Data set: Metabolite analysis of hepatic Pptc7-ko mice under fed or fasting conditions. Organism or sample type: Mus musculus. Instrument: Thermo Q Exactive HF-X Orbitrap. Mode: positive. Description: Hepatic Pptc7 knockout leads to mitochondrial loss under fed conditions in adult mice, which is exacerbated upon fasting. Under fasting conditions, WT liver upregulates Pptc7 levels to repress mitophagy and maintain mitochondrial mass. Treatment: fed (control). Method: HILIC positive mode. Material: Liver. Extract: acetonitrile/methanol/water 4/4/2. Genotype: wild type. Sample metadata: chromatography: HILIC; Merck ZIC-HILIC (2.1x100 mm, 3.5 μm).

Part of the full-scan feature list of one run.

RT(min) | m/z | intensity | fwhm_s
2.70 | 268.1802 | 1.1e6 | 11
2.70 | 358.3672 | 9.4e5 | 11
2.70 | 293.1900 | 8.1e5 | 16
2.71 | 107.9670 | 1.4e6 | 39
2.75 | 128.1069 | 1.3e6 | 8
2.75 | 104.1072 | 1.2e6 | 19
2.76 | 123.0553 | 3.6e6 | 41
2.76 | 148.9819 | 4.0e5 | 22
2.77 | 205.1543 | 7.0e5 | 22
2.77 | 248.2489 | 4.4e5 | 14
2.80 | 189.0730 | 5.4e5 | 16
2.81 | 128.1069 | 1.4e6 | 17
2.81 | 109.0762 | 3.9e5 | 34
2.86 | 694.4944 | 9.3e5 | 33
2.86 | 643.2235 | 4.4e5 | 31
2.87 | 113.0710 | 6.3e5 | 8
2.87 | 479.2646 | 5.3e5 | 30
2.88 | 497.2751 | 1.9e6 | 30
2.89 | 127.0726 | 6.9e5 | 19
2.90 | 537.2676 | 2.1e6 | 32
2.90 | 217.1365 | 9.9e5 | 20
2.92 | 163.1226 | 1.2e6 | 42
2.93 | 485.5030 | 3.8e5 | 11
2.94 | 515.2857 | 2.2e6 | 32
2.95 | 406.2016 | 7.7e5 | 10
3.00 | 559.2493 | 8.3e5 | 21
3.00 | 136.9401 | 7.9e5 | 37
3.00 | 137.1497 | 5.2e5 | 7
3.00 | 651.3233 | 4.1e5 | 15
3.00 | 326.3044 | 3.1e5 | 12
3.01 | 326.3772 | 5.4e5 | 8
3.02 | 478.2613 | 1.7e6 | 33
3.02 | 460.2504 | 5.5e5 | 31
3.02 | 374.3622 | 4.3e5 | 12
3.03 | 558.2461 | 2.2e6 | 32
3.03 | 300.2891 | 4.4e5 | 20
3.04 | 552.2380 | 1.0e6 | 32
3.04 | 650.3203 | 1.0e6 | 18
3.04 | 232.1183 | 6.9e5 | 23
3.04 | 574.2198 | 6.6e5 | 27
3.05 | 874.5624 | 5.2e5 | 14
3.05 | 272.1848 | 5.2e5 | 96
3.05 | 234.2060 | 4.3e5 | 20
3.07 | 113.0346 | 4.1e5 | 28
3.08 | 74.0969 | 1.7e6 | 6
3.08 | 316.1809 | 6.9e5 | 8
3.08 | 214.2524 | 4.7e5 | 52
3.09 | 173.0666 | 3.1e6 | 19
3.11 | 242.2837 | 1.6e6 | 9
3.11 | 273.1648 | 5.5e5 | 7
3.11 | 275.3897 | 4.9e5 | 6
3.13 | 112.0506 | 1.1e6 | 23
3.13 | 258.1082 | 4.9e5 | 19
3.14 | 107.9670 | 1.6e6 | 12
3.14 | 274.5687 | 6.6e5 | 11
3.15 | 200.0538 | 1.8e6 | 22
3.15 | 130.0610 | 5.7e5 | 18
3.16 | 346.3307 | 2.6e6 | 14
3.16 | 272.2577 | 1.4e6 | 18
3.16 | 936.7182 | 1.2e6 | 15
3.16 | 87.0557 | 3.6e5 | 22
3.16 | 446.3982 | 3.6e5 | 12
3.16 | 254.2474 | 3.1e5 | 21
3.17 | 239.2478 | 5.5e5 | 7
3.18 | 104.1072 | 1.4e6 | 32
3.18 | 332.3150 | 3.3e5 | 14
3.19 | 192.1591 | 3.0e6 | 21
3.19 | 154.0529 | 9.2e5 | 14
3.19 | 273.0833 | 3.9e5 | 20
3.19 | 273.9749 | 3.7e5 | 12
3.19 | 800.4916 | 5.4e5 | 22
3.19 | 126.0773 | 3.9e5 | 18
3.19 | 176.0349 | 3.1e5 | 14
3.20 | 178.0719 | 2.7e6 | 25
3.20 | 138.0426 | 1.7e6 | 23
3.20 | 256.2628 | 8.8e5 | 15
3.20 | 277.2827 | 3.6e5 | 11
3.21 | 652.3365 | 1.4e6 | 18
3.21 | 214.2161 | 4.2e5 | 15
3.22 | 175.0013 | 1.8e6 | 22
3.22 | 241.1906 | 1.6e6 | 19
3.22 | 799.4882 | 9.8e5 | 22
3.22 | 821.4727 | 4.3e5 | 9
3.24 | 74.0969 | 1.6e6 | 6
3.24 | 171.1488 | 6.5e5 | 26
3.24 | 788.5163 | 3.8e5 | 43
3.24 | 334.2943 | 3.4e5 | 109
3.25 | 786.5025 | 8.5e5 | 42
3.25 | 260.2577 | 8.4e5 | 13
3.25 | 250.1038 | 7.7e5 | 9
3.25 | 829.5530 | 7.7e5 | 30
3.27 | 213.2320 | 1.2e6 | 8
3.31 | 130.0861 | 1.8e6 | 6
3.31 | 98.0716 | 6.4e5 | 2
3.31 | 132.9870 | 4.5e5 | 32
3.31 | 804.3307 | 5.0e5 | 15
3.32 | 123.9407 | 1.3e6 | 11
3.33 | 74.0969 | 1.5e6 | 4
3.34 | 252.0329 | 9.5e5 | 18
3.35 | 360.3616 | 3.1e5 | 16
3.37 | 230.0510 | 2.3e6 | 20
3.37 | 228.2319 | 5.0e5 | 17
3.37 | 540.2834 | 4.3e5 | 22
3.38 | 130.0861 | 2.6e6 | 14
3.39 | 170.0478 | 4.1e5 | 19
3.41 | 104.1072 | 1.1e6 | 4
3.41 | 150.0944 | 1.1e6 | 20
3.41 | 244.2265 | 4.9e5 | 18
3.41 | 177.0742 | 4.3e5 | 26
3.41 | 314.3409 | 3.2e5 | 11
3.42 | 333.3336 | 6.4e5 | 21
3.42 | 908.6871 | 5.4e5 | 12
3.43 | 489.3175 | 3.6e5 | 18
3.44 | 114.1454 | 4.7e5 | 10
3.44 | 208.9178 | 4.5e5 | 99
3.44 | 246.4933 | 3.9e5 | 13
3.44 | 192.9440 | 3.6e5 | 90
3.45 | 74.0969 | 1.7e6 | 14
3.45 | 86.0968 | 1.2e6 | 59
3.47 | 81.0452 | 1.3e6 | 3
3.47 | 98.0716 | 8.9e5 | 3
3.48 | 892.6925 | 3.8e5 | 33
3.50 | 528.2695 | 2.5e6 | 26
3.50 | 629.3565 | 9.5e5 | 16
3.51 | 291.2716 | 1.2e6 | 15
3.52 | 377.1446 | 2.8e6 | 26
3.53 | 372.3464 | 7.3e5 | 20
3.54 | 115.0633 | 1.1e6 | 24
3.54 | 399.1266 | 6.6e5 | 25
3.54 | 373.3407 | 6.4e5 | 8
3.54 | 651.3383 | 5.0e5 | 19
3.56 | 227.1246 | 1.6e6 | 19
3.56 | 155.0924 | 6.3e5 | 27
3.56 | 136.0479 | 2.8e6 | 26
3.56 | 778.5155 | 1.1e6 | 16
3.56 | 550.4455 | 5.5e5 | 9
3.56 | 232.2267 | 4.9e5 | 13
3.58 | 98.0716 | 6.4e5 | 4
3.58 | 152.0218 | 4.6e5 | 23
3.61 | 112.0870 | 1.4e6 | 50
3.62 | 114.0913 | 1.1e6 | 3
3.62 | 286.3096 | 7.8e5 | 96
3.65 | 166.0720 | 3.0e6 | 26
3.67 | 74.0969 | 1.5e6 | 10
3.68 | 114.0913 | 1.1e6 | 2
3.69 | 146.0995 | 2.3e6 | 22
3.69 | 129.0657 | 4.8e5 | 69
3.69 | 750.5197 | 3.0e5 | 25
3.70 | 248.1495 | 5.7e5 | 9
3.71 | 708.5102 | 2.2e6 | 38
3.71 | 142.0860 | 5.3e5 | 26
3.72 | 316.1748 | 6.8e5 | 21
3.72 | 270.3148 | 4.3e5 | 50
3.72 | 799.5098 | 3.5e5 | 28
3.73 | 460.2682 | 7.0e5 | 27
3.74 | 695.4975 | 4.3e5 | 24
3.75 | 709.5134 | 1.1e6 | 33
3.76 | 152.0703 | 5.6e5 | 20
3.77 | 258.2786 | 3.1e6 | 18
3.80 | 242.2837 | 7.9e5 | 18
3.81 | 201.1594 | 9.2e5 | 20
3.81 | 282.2784 | 5.5e5 | 25
3.81 | 200.2006 | 3.7e5 | 15
3.81 | 236.1175 | 3.4e5 | 6
3.82 | 112.0870 | 2.1e6 | 15
3.82 | 271.0918 | 1.9e6 | 21
3.83 | 104.9925 | 3.7e6 | 45
3.83 | 139.9144 | 1.8e6 | 50
3.83 | 123.9407 | 1.7e6 | 26
3.83 | 554.2538 | 1.4e6 | 52
3.83 | 120.9662 | 1.0e6 | 136
3.83 | 792.6024 | 3.3e5 | 15
3.83 | 198.0429 | 3.2e5 | 28
3.84 | 293.0737 | 3.0e5 | 15
3.85 | 153.0404 | 1.0e6 | 25
3.86 | 119.0602 | 1.9e6 | 2
3.86 | 139.0499 | 3.7e5 | 24
3.88 | 94.0654 | 1.2e6 | 8
3.89 | 74.0969 | 1.5e6 | 11
3.89 | 77.0388 | 4.1e5 | 7
3.90 | 212.3188 | 9.9e5 | 3
3.91 | 226.0966 | 6.6e5 | 13
3.91 | 627.3247 | 5.5e5 | 9
3.91 | 540.2837 | 5.1e5 | 23
3.92 | 262.2370 | 3.3e6 | 16
3.92 | 118.0651 | 1.9e6 | 8
3.92 | 211.3643 | 7.5e5 | 5
3.93 | 195.0912 | 2.2e6 | 13
3.93 | 123.9407 | 1.6e6 | 188
3.94 | 119.0603 | 2.5e6 | 10
3.94 | 321.2022 | 6.6e5 | 8
3.94 | 177.1053 | 5.2e5 | 21
3.94 | 293.8951 | 3.2e5 | 101
3.95 | 94.0654 | 1.4e6 | 8
3.95 | 98.0715 | 7.0e5 | 2
3.95 | 211.1099 | 4.9e5 | 13
3.95 | 486.2239 | 3.5e5 | 7
3.96 | 626.3211 | 1.1e6 | 13
3.96 | 77.0388 | 4.3e5 | 4
3.96 | 355.2622 | 3.7e5 | 16
3.96 | 447.4015 | 3.1e5 | 12
3.96 | 561.3273 | 3.0e5 | 14
3.97 | 587.3694 | 8.9e5 | 15
3.97 | 402.3567 | 7.2e5 | 9
3.97 | 212.8759 | 6.6e5 | 5
3.97 | 913.5259 | 3.0e5 | 8
3.98 | 560.2617 | 3.4e6 | 91
3.98 | 828.5496 | 1.6e6 | 36
3.98 | 576.2356 | 8.8e5 | 103
3.98 | 171.1852 | 6.3e5 | 10
3.98 | 345.2560 | 4.8e5 | 10
3.99 | 212.3186 | 1.1e6 | 7
3.99 | 446.3983 | 9.0e5 | 16
3.99 | 645.2391 | 7.9e5 | 76
3.99 | 211.9205 | 4.7e5 | 4
3.99 | 661.2132 | 3.6e5 | 22
3.99 | 228.1128 | 3.0e5 | 14
4.00 | 132.0653 | 3.6e5 | 20
4.02 | 211.9146 | 6.0e5 | 4
4.06 | 114.0914 | 1.2e6 | 50
4.06 | 150.0758 | 6.4e5 | 17
4.07 | 214.2523 | 3.4e6 | 12
4.13 | 126.0661 | 7.9e5 | 19
4.16 | 272.1849 | 1.6e6 | 14
4.17 | 361.2333 | 1.1e6 | 11
4.17 | 153.1383 | 3.2e5 | 27
4.18 | 123.0553 | 3.6e6 | 202
4.18 | 112.0870 | 2.7e6 | 63
4.19 | 234.1881 | 3.0e6 | 10
4.20 | 892.6919 | 3.0e5 | 21
4.22 | 432.3827 | 5.3e5 | 16
4.23 | 329.2789 | 1.0e6 | 24
4.25 | 74.0969 | 1.5e6 | 26
4.25 | 216.1413 | 7.8e5 | 11
4.26 | 118.0863 | 1.4e6 | 28
4.26 | 186.2212 | 7.4e5 | 15
4.28 | 104.1072 | 1.4e6 | 63
4.28 | 186.1849 | 9.3e5 | 12
4.29 | 200.2005 | 9.3e5 | 12
4.30 | 226.0817 | 6.4e5 | 24
4.30 | 540.2837 | 3.6e5 | 25
4.31 | 248.1674 | 1.4e6 | 11
4.31 | 263.1096 | 3.1e5 | 24
4.33 | 216.2317 | 3.1e5 | 23
4.36 | 774.5317 | 9.5e5 | 44
4.37 | 129.0770 | 4.8e5 | 53
4.37 | 296.1332 | 3.1e5 | 16
4.38 | 331.2040 | 7.0e5 | 54
4.40 | 300.2890 | 1.8e6 | 12
4.40 | 305.2250 | 9.3e5 | 12
4.40 | 200.1641 | 4.9e5 | 14
4.41 | 192.1491 | 3.9e5 | 10
4.41 | 201.1957 | 3.5e5 | 17
4.45 | 81.0452 | 1.2e6 | 3
4.48 | 157.1696 | 8.8e5 | 11
4.49 | 228.2317 | 7.7e5 | 14
4.49 | 217.1906 | 6.2e5 | 14
4.49 | 400.3162 | 5.7e5 | 12
4.51 | 775.5349 | 5.4e5 | 36
4.55 | 232.1183 | 2.6e6 | 11
4.55 | 345.2561 | 1.7e6 | 10
4.55 | 74.0969 | 1.6e6 | 3
4.55 | 99.0556 | 9.7e5 | 207
4.55 | 321.2020 | 7.1e5 | 10
4.55 | 182.1900 | 7.0e5 | 12
4.55 | 98.0716 | 6.9e5 | 3
4.55 | 228.2681 | 5.9e5 | 10
4.56 | 517.3013 | 1.1e6 | 68
4.56 | 202.2161 | 7.7e5 | 101
4.56 | 164.0563 | 3.8e5 | 15
4.57 | 104.1072 | 1.4e6 | 12
4.57 | 129.7961 | 4.0e5 | 4
4.60 | 74.0969 | 1.5e6 | 3
4.60 | 201.1593 | 1.2e6 | 30
4.61 | 505.4100 | 1.4e6 | 13
4.61 | 131.1563 | 1.3e6 | 13
4.61 | 544.3620 | 9.8e5 | 10
4.62 | 172.0787 | 3.2e5 | 13
4.64 | 130.0615 | 8.4e5 | 11
4.64 | 545.3656 | 4.2e5 | 10
4.65 | 216.1412 | 2.5e6 | 13
4.65 | 132.1655 | 1.2e6 | 11
4.65 | 129.7963 | 4.0e5 | 9
4.65 | 130.1319 | 3.2e5 | 11
4.66 | 80.0499 | 4.9e5 | 24
4.67 | 130.5231 | 4.2e5 | 6
4.69 | 130.2552 | 9.4e5 | 4
4.69 | 130.0648 | 4.3e5 | 15
4.70 | 165.9235 | 3.1e5 | 18
4.70 | 126.8952 | 3.1e5 | 21
4.71 | 200.2368 | 3.1e6 | 11
4.72 | 282.2784 | 8.8e5 | 17
4.73 | 289.2478 | 2.1e6 | 17
4.73 | 234.0765 | 3.7e5 | 123
4.80 | 270.3148 | 5.9e5 | 15
4.80 | 799.5093 | 3.8e5 | 83
4.80 | 210.0869 | 3.2e5 | 153
4.84 | 130.0861 | 1.2e6 | 114
4.85 | 98.0716 | 7.5e5 | 3
4.85 | 344.3150 | 3.7e5 | 15
4.86 | 238.1796 | 3.3e5 | 15
4.87 | 277.1396 | 3.3e5 | 13
4.93 | 175.1260 | 1.4e6 | 13
4.93 | 292.0607 | 7.8e5 | 19
4.94 | 276.0870 | 3.2e6 | 20
4.94 | 242.2837 | 4.7e5 | 18
4.95 | 172.2056 | 6.4e5 | 13
5.00 | 360.2847 | 6.2e5 | 14
5.00 | 277.0906 | 3.3e5 | 21
5.01 | 695.4978 | 6.1e5 | 95
5.02 | 317.2873 | 3.8e5 | 15
5.02 | 446.2527 | 3.8e5 | 95
5.06 | 258.2786 | 3.3e6 | 14
5.06 | 316.2839 | 2.0e6 | 16
5.06 | 331.2855 | 4.1e5 | 13
5.07 | 286.0891 | 3.3e5 | 21
5.10 | 200.1640 | 1.9e6 | 16
5.13 | 188.0558 | 6.0e5 | 14
5.14 | 317.1708 | 5.0e5 | 14
5.14 | 206.1027 | 4.2e5 | 19
5.14 | 155.1539 | 3.4e5 | 19
5.15 | 216.1413 | 3.8e5 | 17
5.16 | 211.9959 | 4.7e5 | 40
5.18 | 139.9144 | 1.7e6 | 171
5.18 | 156.1380 | 1.1e6 | 75
5.18 | 224.8918 | 4.0e5 | 34
5.19 | 247.2455 | 3.7e5 | 16
5.23 | 305.2249 | 2.3e6 | 15
5.23 | 246.2422 | 2.2e6 | 19
5.23 | 298.1139 | 7.6e5 | 24
5.23 | 166.0720 | 5.3e5 | 27
5.26 | 98.0715 | 5.1e5 | 4
5.28 | 892.6923 | 1.7e6 | 14
5.28 | 132.0476 | 3.9e5 | 17
5.29 | 334.2943 | 4.4e5 | 28
5.29 | 106.0864 | 3.2e5 | 119
5.32 | 106.0687 | 4.8e5 | 33
5.32 | 894.6990 | 4.2e5 | 12
5.35 | 232.2540 | 3.3e5 | 14
5.36 | 246.1695 | 4.6e5 | 15
5.36 | 323.1239 | 4.3e5 | 16
5.41 | 694.4945 | 1.2e6 | 96
5.41 | 460.2682 | 9.3e5 | 140
5.41 | 289.2560 | 7.9e5 | 200
5.41 | 750.5183 | 3.8e5 | 79
5.42 | 210.1332 | 2.9e6 | 27
5.42 | 364.2837 | 1.5e6 | 18
5.42 | 186.2213 | 8.9e5 | 15
5.42 | 166.0972 | 6.3e5 | 104
5.45 | 104.1072 | 1.6e6 | 73
5.45 | 164.9670 | 4.3e5 | 85
5.47 | 88.0761 | 1.1e6 | 140
5.51 | 172.0787 | 1.1e6 | 17
5.52 | 301.1938 | 7.1e5 | 18
5.52 | 535.3288 | 3.1e5 | 18
5.53 | 152.0564 | 4.3e5 | 26
5.54 | 101.0712 | 3.3e5 | 120
5.62 | 864.6612 | 5.7e5 | 14
5.63 | 98.0716 | 6.5e5 | 2
5.63 | 198.0791 | 3.8e5 | 20
5.66 | 151.1227 | 3.9e5 | 25
5.70 | 97.0763 | 1.2e6 | 143
5.72 | 298.1312 | 3.1e5 | 25
5.81 | 148.0247 | 6.3e5 | 18
5.81 | 237.1084 | 4.3e5 | 17
5.83 | 228.0974 | 8.9e5 | 23
5.83 | 277.1397 | 8.0e5 | 18
5.83 | 191.1210 | 4.9e5 | 18
5.87 | 356.2535 | 3.5e5 | 17
5.95 | 680.4788 | 3.5e6 | 150
5.95 | 516.2982 | 3.4e6 | 71
5.95 | 708.5103 | 2.6e6 | 138
5.95 | 262.2371 | 7.1e5 | 35
5.95 | 446.3986 | 4.8e5 | 14
5.95 | 608.3934 | 4.1e5 | 125
5.95 | 337.2517 | 3.3e5 | 60
5.98 | 159.0762 | 6.7e5 | 45
5.98 | 148.0601 | 8.1e5 | 184
5.98 | 152.1067 | 3.2e5 | 24
6.00 | 520.2697 | 3.5e5 | 70
6.01 | 112.0871 | 1.9e6 | 18
6.01 | 374.3621 | 1.0e6 | 17
6.01 | 607.3899 | 9.9e5 | 123
6.01 | 540.2839 | 4.2e5 | 68
6.01 | 464.2615 | 4.0e5 | 41
6.02 | 682.4851 | 4.7e5 | 45
6.02 | 291.2541 | 3.5e5 | 17
6.03 | 156.1017 | 3.2e5 | 17
6.08 | 81.0452 | 1.3e6 | 2
6.08 | 98.0716 | 8.3e5 | 2
6.09 | 170.0479 | 2.6e6 | 16
6.10 | 194.0842 | 2.2e6 | 48
6.11 | 301.1938 | 7.4e5 | 19
6.11 | 192.0297 | 3.4e5 | 14
6.14 | 540.2837 | 3.3e5 | 6
6.15 | 104.1072 | 1.8e6 | 19
6.15 | 161.1282 | 4.0e5 | 30
6.20 | 535.3285 | 4.6e5 | 52
6.20 | 749.5303 | 3.4e5 | 18
6.21 | 174.1850 | 3.2e6 | 18
